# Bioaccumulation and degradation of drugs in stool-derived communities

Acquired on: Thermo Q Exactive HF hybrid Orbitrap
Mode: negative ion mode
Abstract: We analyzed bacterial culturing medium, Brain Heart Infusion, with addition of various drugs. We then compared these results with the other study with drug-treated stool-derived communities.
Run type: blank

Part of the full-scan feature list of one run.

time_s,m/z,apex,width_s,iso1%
180,90.9870,7.9e4,14,-
180,268.8779,6.9e4,5,-
180,334.8700,6.4e4,5,-
180,330.8993,4.8e4,4,-
180,286.8416,2.5e4,5,-
180,414.8126,2.5e4,2,-
181,209.9187,5.6e4,4,-
181,312.8877,3.0e4,4,-
181,298.8199,2.9e4,4,-
181,68.9846,2.7e4,3,-
181,322.8868,2.7e4,5,-
181,292.9451,2.6e4,6,-
181,100.9143,2.2e4,5,-
181,412.8128,2.1e4,5,-
181,344.9163,2.0e4,2,-
181,212.9106,7.4e4,6,-
181,318.8537,4.0e4,4,-
181,396.8913,3.7e4,5,-
181,171.9312,2.8e4,8,-
181,331.1626,2.1e4,3,-
181,238.9125,2.0e4,4,-
181,218.8533,3.8e4,5,-
181,193.9318,2.7e4,4,-
181,178.8837,2.2e4,6,-
181,116.9518,5.2e4,7,-
181,336.8657,2.6e4,2,-
182,213.8795,1.1e5,7,-
182,90.9993,2.4e4,3,-
182,316.9478,2.1e4,6,-
182,402.8572,2.1e4,4,-
182,115.9436,2.0e4,3,-
182,248.9095,2.2e4,5,-
182,384.8408,2.0e4,2,-
182,310.9312,2.0e4,4,-
182,213.0015,2.7e4,7,-
182,104.9530,2.5e4,6,-
182,221.0599,2.1e4,2,-
182,244.9854,2.1e4,16,-
182,332.9607,1.9e4,1,-
183,215.8766,4.6e4,6,-
